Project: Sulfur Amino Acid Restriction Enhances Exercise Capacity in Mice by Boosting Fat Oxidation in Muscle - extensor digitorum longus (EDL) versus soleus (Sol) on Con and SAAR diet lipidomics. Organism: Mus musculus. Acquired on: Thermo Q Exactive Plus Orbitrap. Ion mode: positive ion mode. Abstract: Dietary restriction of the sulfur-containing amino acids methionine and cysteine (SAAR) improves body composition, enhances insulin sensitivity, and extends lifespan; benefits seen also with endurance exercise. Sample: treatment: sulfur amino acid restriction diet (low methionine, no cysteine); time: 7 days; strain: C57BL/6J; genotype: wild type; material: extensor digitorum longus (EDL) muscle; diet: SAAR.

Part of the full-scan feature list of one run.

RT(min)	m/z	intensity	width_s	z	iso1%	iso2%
6.77	400.269	3.2e6	17	-	-	-
6.77	394.243	3.1e6	11	-	-	-
6.77	499.251	3.1e6	19	-	-	-
6.77	592.369	3.0e6	29	1	34	-
6.77	388.269	3.0e6	14	-	-	-
6.77	606.348	2.9e6	29	1	29	-
6.77	420.222	2.9e6	15	-	-	-
6.77	696.379	2.9e6	29	1	37	-
6.77	490.264	2.8e6	18	-	-	-
6.77	462.269	2.8e6	25	-	-	-
6.77	536.306	2.7e6	24	-	-	-
6.77	680.384	2.6e6	33	1	33	-
6.77	367.172	2.6e6	10	-	-	-
6.79	640.353	1.5e7	14	1	30	5
6.79	432.259	7.2e6	11	1	20	-
6.79	386.253	6.8e6	11	1	19	-
6.79	390.248	4.2e6	12	-	-	-
6.81	360.237	3.5e6	14	-	-	-
6.83	311.185	9.6e6	11	1	17	-
6.83	434.238	9.1e6	12	1	18	-
6.83	334.185	3.7e6	11	-	-	-
6.83	323.221	3.4e6	12	-	-	-
6.86	378.211	2.0e8	10	1	19	2
6.86	460.290	1.6e7	14	1	21	-
6.86	434.274	1.5e7	14	1	23	-
6.86	476.285	8.2e6	22	1	24	-
6.86	383.167	5.6e6	12	1	18	-
6.86	273.148	5.6e6	10	1	18	-
6.86	448.290	4.7e6	14	1	19	-
6.86	442.316	2.6e6	17	-	-	-
6.88	402.248	7.6e6	21	1	19	-
6.88	406.243	6.7e6	12	1	15	-
6.90	566.317	1.4e7	25	1	29	-
6.90	458.311	2.9e6	35	1	28	-
6.97	404.264	3.2e6	22	-	-	-
7.00	484.269	2.9e6	19	1	36	-
7.04	295.226	6.5e6	15	1	20	-
7.07	320.206	2.8e6	8	-	-	-
7.09	358.201	5.6e6	21	1	21	-
7.14	277.180	5.2e8	8	1	18	2
7.14	299.161	2.9e7	11	1	15	-
7.14	295.190	1.3e7	10	1	19	-
7.14	294.206	5.9e6	8	1	20	-
7.14	376.284	4.7e6	11	1	26	-
7.14	575.334	3.4e6	7	1	44	-
7.14	343.295	3.0e6	10	1	16	-
7.16	337.237	9.6e6	11	1	20	-
7.16	279.230	9.5e6	11	1	21	-
7.16	297.242	8.7e6	10	1	19	-
7.23	287.164	3.0e6	11	1	19	-
7.25	311.164	1.2e7	8	1	23	-
7.25	332.331	3.6e6	15	1	27	-
7.30	293.247	3.0e6	14	1	22	-
7.32	418.258	5.5e6	15	1	25	-
7.34	321.242	8.3e6	15	1	23	-
7.34	265.179	6.5e6	14	1	18	-
7.34	310.201	3.1e6	13	1	17	-
7.37	319.226	3.5e7	14	1	22	2
7.37	261.185	7.9e6	14	1	17	-
7.37	436.342	6.4e6	13	1	27	-
7.37	359.219	6.2e6	14	1	19	-
7.37	339.253	2.6e6	14	1	18	-
7.39	398.326	6.9e6	11	1	23	-
7.39	355.284	4.9e6	10	1	24	-
7.44	354.263	3.3e6	14	1	21	-
7.44	287.200	2.6e6	49	1	20	-
7.46	294.206	5.9e6	8	1	17	-
7.46	284.331	3.4e6	18	1	18	-
7.51	293.174	6.9e7	10	1	19	1
7.51	275.164	2.5e6	10	1	17	-
7.53	478.316	5.7e6	14	1	29	-
7.53	392.279	5.1e6	10	1	23	-
7.53	258.279	2.9e6	11	1	17	-
7.60	277.180	4.0e7	11	1	19	1
7.60	299.161	7.0e6	11	1	18	-
7.60	466.259	3.0e6	14	1	31	-
7.62	269.247	1.3e7	10	1	19	-
7.65	424.342	8.9e6	13	1	25	3
7.65	337.273	4.9e6	15	1	22	-
7.67	365.135	9.0e6	10	1	22	-
7.67	317.211	8.9e6	19	1	22	-
7.67	442.258	4.1e6	10	1	28	-
7.72	291.231	4.2e6	21	1	19	-
7.76	315.195	1.4e8	10	1	22	2
7.76	303.231	9.9e6	15	1	22	-
7.76	337.177	8.0e6	10	1	21	-
7.76	289.216	3.3e6	77	1	21	-
7.76	651.365	3.0e6	7	1	43	-
7.76	629.383	2.9e6	7	1	46	-
7.81	400.341	2.6e7	11	1	25	2
7.81	339.289	1.4e7	11	1	23	2
7.81	321.278	4.2e6	11	1	24	-
7.81	309.159	3.9e6	10	1	19	-
7.81	412.378	2.9e6	10	1	21	-
7.83	329.211	8.2e6	12	1	20	-
7.83	568.339	6.4e6	15	1	31	5
7.83	544.340	3.5e6	18	1	31	-
7.83	313.216	3.0e6	11	1	22	-
7.83	678.478	2.6e6	11	1	37	-
7.85	463.356	3.5e7	10	1	26	4
7.85	399.250	1.1e7	10	1	17	-
7.85	485.338	2.9e6	10	-	-	-
7.90	361.221	2.6e7	10	1	18	2
7.90	520.340	1.3e7	19	1	27	5
7.90	383.203	1.3e7	10	1	19	-
7.90	460.326	9.4e6	10	1	27	-
7.90	434.311	7.2e6	10	1	23	-
7.90	259.154	5.9e6	10	1	14	-
7.90	743.418	4.8e6	8	1	40	8
7.90	406.279	4.0e6	10	1	18	-
7.90	634.452	2.8e6	11	1	35	-
7.92	335.125	8.6e6	10	1	20	-
7.92	313.143	5.3e6	10	1	22	-
7.92	412.247	4.6e6	10	1	27	-
7.95	687.443	3.2e6	7	1	40	-
7.97	526.293	5.0e6	10	1	28	-
7.97	590.426	2.8e6	13	1	31	-
7.99	305.247	1.2e8	11	1	22	2
7.99	327.229	1.0e7	11	1	21	-
7.99	397.331	3.6e6	13	1	22	-
7.99	631.469	3.6e6	8	1	39	-
7.99	614.483	2.5e6	13	1	30	-
8.04	426.357	2.3e7	11	1	27	3
8.06	546.400	2.8e6	13	1	31	-
8.09	580.360	3.0e6	20	1	31	6
8.11	496.340	1.2e8	10	1	27	4
8.11	518.321	9.2e6	10	1	25	4
8.11	297.278	2.8e6	11	1	20	-
8.13	463.356	1.0e7	10	1	25	3
8.16	299.200	4.6e6	20	1	23	-
8.16	672.525	2.9e6	11	1	35	-
8.18	404.351	1.1e7	18	1	24	3
8.18	350.305	3.8e6	22	1	24	-
8.18	556.441	2.6e6	13	1	25	-
8.20	287.236	7.5e7	15	1	21	2
8.20	510.275	1.1e7	10	1	32	6
8.20	378.336	8.4e6	21	1	24	-
8.20	269.226	7.6e6	15	1	20	-
8.20	392.352	4.4e6	25	1	28	-
8.25	454.292	3.0e6	11	1	18	-
8.27	329.210	4.2e6	20	1	23	-
8.27	309.278	3.6e6	13	1	21	-
8.27	512.415	2.6e6	11	1	24	-
8.30	403.232	7.4e7	10	1	22	3
8.30	329.159	1.9e7	10	1	18	-
8.30	502.337	1.4e7	10	1	29	5
8.30	425.214	1.3e7	10	1	20	2
8.30	476.321	1.2e7	10	1	24	4
8.30	361.221	1.1e7	10	1	17	-
8.30	448.290	5.9e6	10	1	24	-
8.30	490.337	5.2e6	10	1	27	-
8.30	827.439	4.3e6	7	1	39	11
8.30	729.454	3.8e6	8	1	45	10
8.30	273.096	3.6e6	10	1	13	-
8.30	259.154	3.0e6	10	1	15	-
8.34	522.355	1.5e7	14	1	29	5
8.34	379.320	3.3e6	15	-	-	-
8.36	468.389	2.7e6	13	1	26	-
8.39	311.294	2.8e7	10	1	22	2
8.41	331.190	3.1e6	11	1	21	-
8.41	267.210	2.7e6	20	1	21	-
8.50	381.336	9.7e6	13	1	25	2
8.50	255.210	7.5e6	13	1	21	-
8.53	454.425	2.7e6	13	1	31	-
8.55	428.373	5.8e6	11	1	27	4
8.57	301.216	2.3e7	17	1	21	2
8.60	283.205	2.9e6	17	1	22	-
8.64	307.263	1.7e7	21	1	21	2
8.64	289.252	1.2e7	18	1	22	2
8.64	341.305	6.2e6	35	-	-	-
8.64	293.247	3.0e6	27	1	19	-
8.64	406.367	2.9e6	21	-	-	-
8.72	321.240	4.1e6	28	-	-	-
8.74	281.190	4.0e6	10	1	20	-
8.81	327.229	7.2e6	13	1	21	-
8.83	287.237	4.6e7	11	1	22	2
8.83	351.206	1.1e7	11	1	23	2
8.83	269.226	6.8e6	11	1	21	-
8.86	323.175	1.5e7	10	1	22	2
8.86	281.247	2.7e6	32	1	19	-
8.88	506.280	2.7e6	10	1	34	6
8.93	273.221	5.2e6	17	1	21	-
8.95	524.371	6.7e7	11	1	29	5
8.95	546.353	5.6e6	11	1	30	5
8.95	339.325	2.8e6	13	1	23	-
9.02	704.436	2.6e6	10	1	39	10
9.09	482.324	3.9e6	11	1	26	-
9.11	303.231	1.5e7	18	1	22	2
9.11	257.226	3.3e6	17	1	18	-
9.14	351.325	3.9e6	11	1	25	-
9.25	353.341	2.9e7	10	1	25	3
9.25	299.200	2.7e6	24	1	22	-
9.28	269.099	3.8e6	11	1	16	4
9.37	423.383	5.7e6	13	1	28	4
9.37	717.614	3.4e6	13	1	48	10
9.44	304.227	1.0e7	13	1	22	2
9.44	287.200	3.2e6	13	1	20	-
9.46	285.221	1.4e7	14	1	23	2
9.46	309.182	8.1e6	11	1	19	-
9.46	674.462	5.9e6	11	1	41	10
